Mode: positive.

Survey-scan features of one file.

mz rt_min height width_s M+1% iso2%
518.477 16.03 2.1e1 3 - -
136.025 16.03 2.0e1 5 - -
533.496 16.03 2.0e1 5 - -
673.668 16.03 2.0e1 4 - -
559.493 16.03 1.9e1 6 - -
624.649 16.04 5.5e1 7 - -
628.575 16.04 4.0e1 4 - -
631.607 16.04 3.7e1 6 - -
401.290 16.04 2.5e1 8 - -
693.723 16.04 1.7e1 4 - -
484.388 16.04 1.6e1 3 - -
452.425 16.04 1.4e1 5 - -
656.616 16.05 3.5e1 19 - -
704.714 16.05 2.3e1 5 - -
509.488 16.05 2.0e1 6 - -
691.716 16.05 1.5e1 7 - -
510.503 16.06 4.6e1 15 - -
856.534 16.06 2.0e1 5 - -
557.475 16.06 1.7e1 5 - -
695.696 16.06 1.6e1 3 - -
565.551 16.07 4.5e1 9 - -
357.272 16.07 3.2e1 4 - -
570.605 16.07 3.2e1 5 - -
101.011 16.07 1.9e1 6 - -
927.244 16.07 1.7e1 6 - -
556.470 16.07 1.6e1 4 - -
726.692 16.07 1.6e1 5 - -
667.593 16.07 1.5e1 4 - -
517.435 16.07 1.2e1 4 - -
607.597 16.07 5.2e1 11 - -
522.505 16.07 4.3e1 3 - -
549.524 16.07 3.6e1 13 - -
700.681 16.07 3.3e1 7 - -
647.616 16.07 3.1e1 4 - -
496.483 16.07 3.0e1 4 - -
861.488 16.07 2.2e1 7 - -
223.988 16.07 2.2e1 6 - -
140.963 16.07 1.1e1 5 - -
284.300 16.08 2.9e1 6 - -
511.490 16.08 2.4e1 6 - -
470.477 16.08 1.9e1 5 - -
715.214 16.08 1.8e1 5 - -
514.535 16.08 1.7e1 3 - -
732.758 16.08 1.5e1 2 - -
672.653 16.09 4.0e1 8 - -
445.337 16.09 2.1e1 7 - -
217.107 16.09 1.9e1 8 - -
524.526 16.10 5.6e1 4 - -
526.538 16.10 5.6e1 15 - -
143.963 16.10 4.9e1 4 - -
182.962 16.10 3.8e1 4 - -
645.611 16.10 3.4e1 14 - -
615.558 16.10 3.1e1 3 - -
587.542 16.10 2.9e1 8 - -
223.993 16.10 2.7e1 7 - -
505.446 16.10 2.0e1 3 - -
453.785 16.10 1.8e1 8 - -
671.636 16.10 1.7e1 4 - -
712.678 16.10 1.6e1 4 - -
473.359 16.10 1.3e1 10 - -
491.442 16.11 1.3e1 5 - -
561.515 16.12 2.9e1 5 - -
573.520 16.12 2.7e1 10 - -
698.654 16.12 2.6e1 5 - -
149.030 16.12 1.8e1 4 - -
547.500 16.13 3.5e1 2 - -
182.969 16.13 3.0e1 5 - -
413.272 16.13 2.7e1 5 - -
701.658 16.13 2.7e1 3 - -
165.994 16.13 1.3e1 3 - -
483.478 16.13 9.3e0 5 - -
605.593 16.13 4.9e1 8 - -
539.538 16.13 3.4e1 8 - -
570.595 16.13 2.9e1 10 - -
665.683 16.13 2.3e1 4 - -
243.887 16.14 3.9e1 4 - -
534.511 16.14 3.6e1 6 - -
508.488 16.14 3.5e1 5 - -
651.658 16.14 3.0e1 11 - -
528.552 16.14 2.8e1 4 - -
661.656 16.14 2.8e1 4 - -
707.495 16.14 1.9e1 5 - -
715.193 16.14 1.6e1 4 - -
105.957 16.14 1.6e1 5 - -
676.671 16.15 5.5e1 9 - -
140.999 16.15 3.8e1 8 - -
555.572 16.16 3.1e1 3 - -
655.598 16.16 2.1e1 4 - -
669.644 16.16 1.8e1 4 - -
499.522 16.16 1.2e1 3 - -
138.978 16.16 9.3e0 4 - -
567.568 16.17 5.6e1 20 - -
674.661 16.17 4.9e1 22 - -
563.539 16.17 4.7e1 16 - -
583.610 16.17 2.6e1 5 - -
102.089 16.17 2.3e1 8 - -
519.473 16.17 1.5e1 6 - -
763.531 16.17 1.3e1 8 - -
143.961 16.18 5.5e1 18 - -
638.661 16.18 5.0e1 6 - -
